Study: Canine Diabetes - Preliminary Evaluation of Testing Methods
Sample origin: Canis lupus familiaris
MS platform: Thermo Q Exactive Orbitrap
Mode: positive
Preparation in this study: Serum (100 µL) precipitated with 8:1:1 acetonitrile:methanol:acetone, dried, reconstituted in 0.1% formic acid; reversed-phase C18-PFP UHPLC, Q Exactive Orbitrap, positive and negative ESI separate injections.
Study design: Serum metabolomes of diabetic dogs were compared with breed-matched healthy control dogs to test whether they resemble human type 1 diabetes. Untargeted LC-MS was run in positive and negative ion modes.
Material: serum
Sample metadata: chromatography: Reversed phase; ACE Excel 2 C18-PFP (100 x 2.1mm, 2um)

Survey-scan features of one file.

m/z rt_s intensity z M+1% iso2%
424.3045 914 1.9e5 1 25 -
429.2601 914 3.8e5 1 31 -
149.0228 914 1.8e5 - - -
84.0637 915 6.2e5 - - -
85.0760 915 2.9e5 - - -
89.5066 915 7.1e5 - - -
81.5204 915 3.6e5 - - -
91.0083 915 3.4e5 - - -
81.5204 916 3.2e5 - - -
85.0759 916 3.1e5 - - -
113.0704 916 1.9e5 - - -
356.3511 917 2.8e5 1 26 -
821.5863 917 3.9e5 - - -
89.0081 917 4.7e5 - - -
91.0083 918 3.4e5 - - -
113.0705 919 1.7e5 - - -
84.0637 920 5.8e5 - - -
89.5066 920 6.5e5 - - -
85.0760 920 1.4e6 - - -
91.0083 920 3.4e5 - - -
103.0864 920 2.7e5 - - -
84.0637 921 5.8e5 - - -
113.0704 921 2.7e5 - - -
128.1180 921 1.9e5 - - -
338.3405 921 2.0e5 1 23 -
85.0760 921 7.4e5 - - -
356.3512 922 2.6e5 1 26 -
820.5829 922 7.1e5 - - -
70.9909 922 2.0e5 - - -
84.0637 922 5.9e5 - - -
81.5204 922 3.1e5 - - -
113.0704 923 2.9e5 - - -
89.5066 923 6.3e5 - - -
85.0760 924 9.5e5 - - -
89.0081 924 4.8e5 - - -
113.0704 924 2.9e5 - - -
84.0637 924 5.8e5 - - -
92.5031 924 3.3e5 - - -
89.0081 925 4.6e5 - - -
85.0759 925 4.7e5 - - -
70.9910 926 1.8e5 - - -
81.5203 926 2.8e5 - - -
85.0760 927 3.5e5 - - -
89.5066 927 6.0e5 - - -
113.0704 927 2.9e5 - - -
335.1504 927 2.3e5 - - -
784.5800 928 1.1e6 - - -
279.2311 928 2.3e5 1 23 -
70.9910 928 2.0e5 - - -
81.5203 928 3.0e5 - - -
110.9887 928 2.8e5 - - -
279.1582 929 1.8e5 1 20 -
92.5031 929 3.1e5 - - -
85.0759 929 5.5e5 - - -
84.0637 930 6.0e5 - - -
91.0084 930 3.5e5 - - -
89.0080 931 3.9e5 - - -
92.5031 931 2.9e5 - - -
85.0759 932 7.8e5 - - -
113.0704 932 2.2e5 - - -
89.0080 932 4.5e5 - - -
89.5066 932 6.0e5 - - -
70.9910 932 1.8e5 - - -
91.0083 933 3.4e5 - - -
113.0704 933 1.8e5 - - -
81.5204 934 2.7e5 - - -
89.0080 934 5.1e5 - - -
70.9909 934 1.8e5 - - -
91.0082 935 3.3e5 - - -
85.0760 936 4.9e5 - - -
109.0225 936 3.9e5 - - -
89.0081 936 4.6e5 - - -
70.9909 937 2.1e5 - - -
92.5031 938 3.0e5 - - -
110.9891 938 2.9e5 - - -
85.0759 938 4.5e5 - - -
111.0508 939 3.0e5 - - -
89.5065 939 5.4e5 - - -
554.1746 940 9.9e5 1 54 39
89.5065 940 5.9e5 - - -
85.0760 940 3.8e5 - - -
519.1377 940 2.3e5 1 51 38
371.1000 940 3.3e5 1 36 23
559.1300 940 2.3e5 1 53 39
256.9151 940 2.0e5 - - -
92.5031 941 3.2e5 - - -
81.5203 941 2.8e5 - - -
85.0759 941 5.5e5 - - -
89.5065 942 5.7e5 - - -
85.0759 943 3.0e5 - - -
84.0637 944 6.0e5 - - -
91.0083 944 3.7e5 - - -
85.0760 944 1.4e6 - - -
89.5065 944 5.6e5 - - -
113.0704 944 3.8e5 - - -
103.0864 944 2.8e5 - - -
128.1180 944 2.2e5 - - -
70.9910 944 2.0e5 - - -
126.1025 944 2.0e5 - - -
81.5203 944 2.2e5 - - -
89.5065 945 5.8e5 - - -
284.9100 945 2.1e5 - - -
89.0080 946 4.6e5 - - -
270.2782 946 2.7e5 1 23 -
81.5203 946 2.4e5 - - -
85.0759 946 3.5e5 - - -
809.5861 946 1.3e6 - - -
370.3537 946 1.3e6 - - -
110.9903 946 3.1e5 - - -
70.9909 946 2.0e5 - - -
111.0539 946 1.8e5 - - -
92.5031 947 3.4e5 - - -
85.0759 947 4.2e5 - - -
81.5203 947 2.1e5 - - -
367.1879 947 2.3e5 1 22 40
89.0081 948 4.6e5 - - -
92.5031 948 3.4e5 - - -
89.5065 948 6.0e5 - - -
422.2887 948 4.1e5 1 25 -
427.2440 948 4.0e5 - - -
91.0082 948 3.6e5 - - -
103.0501 948 2.9e5 - - -
81.5203 948 2.6e5 - - -
128.1182 948 2.6e5 - - -
126.1024 948 2.3e5 - - -
70.9910 948 2.0e5 - - -
114.0163 948 1.1e6 - - -
110.0714 948 5.9e5 - - -
113.0704 948 4.3e5 - - -
109.0225 948 3.5e5 - - -
140.0815 948 2.0e5 - - -
127.1114 948 4.1e5 - - -
113.5180 949 4.5e5 - - -
405.2623 949 2.5e5 1 27 -
84.0637 949 6.2e5 - - -
103.0864 949 3.6e5 - - -
85.0760 951 1.2e6 - - -
113.0705 951 6.7e5 - - -
89.5065 951 6.1e5 - - -
91.0083 951 4.3e5 - - -
128.1180 951 3.3e5 - - -
140.0816 951 2.9e5 - - -
103.0864 951 2.5e5 - - -
126.1025 951 2.4e5 - - -
85.0759 952 4.5e5 - - -
89.5065 952 5.7e5 - - -
858.5983 952 4.3e5 - - -
81.5203 952 2.5e5 - - -
91.0083 952 3.4e5 - - -
89.5066 953 5.7e5 - - -
100.5099 954 8.7e5 - - -
81.5204 954 2.6e5 - - -
128.1180 954 2.3e5 - - -
859.6021 954 2.3e5 1 37 -
85.0760 954 1.1e6 - - -
103.0864 954 2.1e5 - - -
113.0704 955 3.1e5 - - -
92.5031 955 3.4e5 - - -
352.1769 956 8.9e5 1 21 48
103.0864 956 2.7e5 - - -
70.9910 956 2.1e5 - - -
85.0759 956 1.2e6 - - -
113.0704 956 2.7e5 - - -
81.0447 956 2.4e5 - - -
89.5065 956 5.4e5 - - -
126.1025 956 1.9e5 - - -
140.0679 956 2.8e5 - - -
91.0082 957 3.2e5 - - -
811.6005 957 3.1e5 - - -
452.2390 957 3.0e5 1 35 -
371.3570 958 2.0e5 - - -
85.0760 958 8.1e5 - - -
305.2465 958 5.6e5 1 22 -
810.5949 958 7.8e5 - - -
361.1660 958 2.7e5 1 22 37
89.5065 958 5.6e5 - - -
91.0082 958 3.5e5 - - -
81.5203 959 2.3e5 - - -
85.0760 959 3.1e5 - - -
256.2626 959 1.0e6 1 17 -
113.0704 959 3.2e5 - - -
110.9890 959 3.1e5 - - -
126.1025 959 1.9e5 - - -
89.5066 960 5.8e5 - - -
91.0082 960 3.4e5 - - -
792.5930 960 2.9e5 - - -
84.0637 960 5.9e5 - - -
92.5031 960 3.3e5 - - -
426.3565 960 6.1e5 1 28 -
85.0760 961 3.4e5 - - -
91.0083 961 3.5e5 - - -
81.5203 961 2.7e5 - - -
315.2520 962 6.3e5 - - -
70.9910 962 2.0e5 - - -
716.5204 962 2.1e5 - - -
85.0760 962 5.2e5 - - -
89.5065 963 5.7e5 - - -
89.0080 963 3.9e5 - - -
140.9954 963 2.9e5 - - -
436.2300 963 2.5e5 - - -
81.5204 963 2.4e5 - - -
255.6446 964 2.8e5 2 31 -
269.2255 964 2.4e5 1 24 -
85.0759 964 8.2e5 - - -
113.0704 964 2.4e5 - - -
282.2783 965 5.7e5 - - -
84.0637 965 6.0e5 - - -
128.1180 965 3.0e5 - - -
126.1025 965 2.6e5 - - -
103.0864 965 2.3e5 - - -
140.0816 965 2.0e5 - - -
89.0081 966 3.7e5 - - -
87.0916 966 2.3e5 - - -
85.0760 966 8.1e5 - - -
70.9910 966 1.8e5 - - -
89.5066 966 5.6e5 - - -
91.0083 967 3.7e5 - - -
140.0816 967 1.8e5 - - -
81.5204 967 2.3e5 - - -
89.5065 968 5.5e5 - - -
127.1115 968 4.7e5 - - -
85.0760 969 1.0e6 - - -
89.0080 969 3.9e5 - - -
110.9894 969 3.0e5 - - -
103.0864 969 2.0e5 - - -
128.1182 969 1.9e5 - - -
113.0705 969 2.8e5 - - -
140.0815 970 2.0e5 - - -
89.5065 970 5.3e5 - - -
89.0080 971 4.2e5 - - -
128.1180 971 2.4e5 - - -
110.0714 971 6.6e5 - - -
99.0552 971 4.8e5 - - -
113.0705 971 4.4e5 - - -
81.0447 971 3.4e5 - - -
103.0864 971 3.4e5 - - -
87.0916 971 2.3e5 - - -
126.1025 971 1.7e5 - - -
743.5380 971 1.7e5 - - -
91.0084 972 3.8e5 - - -
84.0637 972 6.1e5 - - -
90.9766 972 1.9e5 - - -
113.5181 972 3.3e5 - - -
828.5495 973 8.5e5 1 52 -
804.5495 973 6.7e5 1 47 -
742.5352 973 3.4e5 - - -
281.2466 973 5.5e5 1 23 -
89.0081 973 3.7e5 - - -
856.5820 973 3.6e5 - - -
263.2360 973 2.1e5 1 24 -
70.9909 973 1.8e5 - - -
397.4028 973 1.8e5 - - -
85.0759 974 7.7e5 - - -
91.0082 974 3.1e5 - - -
857.5860 974 1.8e5 - - -
89.5066 975 5.3e5 - - -
836.6070 976 2.0e5 - - -
89.5066 976 5.0e5 - - -
70.9909 976 2.0e5 - - -
81.5204 976 2.3e5 - - -
85.0760 977 1.4e6 1 5 -
113.0705 977 6.3e5 - - -
128.1180 977 2.8e5 - - -
140.0816 977 2.2e5 - - -
103.0863 977 2.1e5 - - -
282.2781 977 2.0e5 - - -
89.0080 978 3.5e5 - - -
111.0524 978 2.6e5 - - -
126.1025 978 1.8e5 - - -
91.0083 978 3.6e5 - - -
70.9909 978 1.8e5 - - -
110.9888 978 3.0e5 - - -
89.5065 978 5.5e5 - - -
70.9909 979 1.8e5 - - -
165.0906 980 1.7e5 - - -
91.0082 980 3.3e5 - - -
89.0080 980 3.9e5 - - -
269.2254 981 9.2e5 1 20 -
423.2500 981 2.3e5 - - -
103.0864 981 2.2e5 - - -
118.0279 981 2.9e5 - - -
85.0759 981 1.1e6 - - -
113.0704 981 5.0e5 - - -
111.0912 981 2.7e5 - - -
126.1024 981 2.1e5 - - -
140.0815 981 1.7e5 - - -
90.5043 982 4.5e5 - - -
70.9909 982 2.1e5 - - -
89.5065 982 5.4e5 - - -
91.0083 982 3.7e5 - - -
81.5203 982 2.9e5 - - -
792.5862 982 2.3e5 - - -
110.0714 983 1.1e6 - - -
113.0705 983 8.5e5 - - -
128.1179 983 5.1e5 - - -
103.0864 983 4.0e5 - - -
126.1024 983 3.8e5 - - -
122.0710 983 3.3e5 - - -
140.0816 983 3.1e5 - - -
81.0447 983 3.1e5 - - -
112.0864 983 1.8e5 - - -
128.0817 983 1.7e5 - - -
792.5976 983 2.1e5 - - -
89.5065 984 6.0e5 - - -
113.0704 986 3.7e5 - - -
731.5391 986 2.4e5 - - -
70.9910 986 2.0e5 - - -
81.5203 986 2.3e5 - - -
85.0759 987 7.0e5 - - -
113.0704 987 3.0e5 - - -
128.1180 987 2.0e5 - - -
357.8018 988 1.8e5 - - -
834.5979 988 1.1e6 1 54 -
81.5203 988 2.2e5 - - -
89.5065 989 5.0e5 - - -
91.0083 989 3.7e5 - - -
70.9909 989 2.2e5 - - -
113.0705 990 7.5e5 - - -
128.1180 990 3.2e5 - - -
140.0815 990 3.1e5 - - -
92.5031 990 3.0e5 - - -
103.0864 990 2.9e5 - - -
126.1025 990 2.4e5 - - -
81.5203 990 2.3e5 - - -
89.5065 990 5.7e5 - - -
99.0552 990 4.4e5 - - -
81.0447 990 3.3e5 - - -
113.0705 991 2.8e5 - - -
85.0759 992 6.6e5 - - -
91.0083 992 3.7e5 - - -
357.3001 992 3.4e5 1 13 -
111.0534 992 1.9e5 - - -
89.0080 992 3.5e5 - - -
113.5181 993 3.8e5 - - -
113.0704 993 1.8e5 - - -
113.0704 994 2.3e5 - - -
128.1180 994 2.1e5 - - -
126.1024 994 1.8e5 - - -
92.5031 994 3.1e5 - - -
85.0759 994 2.8e5 - - -
70.9909 995 2.0e5 - - -
81.5203 995 2.3e5 - - -
366.3054 995 2.7e5 2 46 -
832.5828 995 9.6e5 - - -
731.6045 995 6.1e5 - - -
730.5361 995 5.2e5 - - -
89.0080 996 3.7e5 - - -
92.5031 996 3.4e5 - - -
81.5203 996 2.4e5 - - -
724.5256 996 1.9e5 - - -
392.2863 997 3.4e5 1 19 -
149.0227 997 1.9e5 - - -
391.2829 998 1.2e6 - - -
91.0083 998 3.9e5 - - -
285.6445 998 1.9e5 2 46 -
89.0080 998 3.5e5 - - -
81.5203 999 2.7e5 - - -
70.9909 999 2.3e5 - - -
89.0080 1000 3.3e5 - - -
628.1931 1001 8.2e5 1 64 51
358.3666 1001 4.3e5 1 24 -
833.5863 1001 5.4e5 - - -
74.0600 1001 4.0e5 - - -
744.5505 1002 2.7e5 - - -
91.0083 1002 3.7e5 - - -
89.5065 1003 5.9e5 - - -
70.9910 1003 2.2e5 - - -
113.5181 1003 3.5e5 - - -
89.0080 1003 3.4e5 - - -
110.9887 1003 3.2e5 - - -
81.5203 1003 2.2e5 - - -
92.5031 1003 3.3e5 - - -
89.5065 1003 5.9e5 - - -
91.0083 1003 3.3e5 - - -
125.0820 1004 5.1e5 - - -
732.6080 1005 2.9e5 - - -
89.5065 1005 6.1e5 - - -
797.5863 1005 1.9e5 - - -
91.0082 1005 3.7e5 - - -
111.0507 1005 3.0e5 - - -
143.0812 1005 2.9e5 - - -
141.9830 1005 2.8e5 - - -
228.1951 1006 2.6e5 - - -
792.5875 1007 2.1e5 - - -
750.5416 1007 2.4e5 - - -
70.9909 1007 2.1e5 - - -
796.5821 1008 4.1e5 - - -
764.5132 1008 3.4e5 - - -
760.5790 1008 4.6e5 1 39 -
165.1131 1008 4.4e5 - - -
139.9876 1008 7.0e5 - - -
188.9779 1008 3.1e5 1 14 -
110.9902 1008 2.9e5 - - -
81.5203 1008 2.6e5 - - -
134.0317 1008 1.9e5 - - -
133.5296 1009 1.4e6 - - -
91.0083 1009 3.7e5 - - -
770.5650 1009 2.0e5 - - -
89.0080 1010 3.2e5 - - -
134.5294 1010 4.1e5 - - -
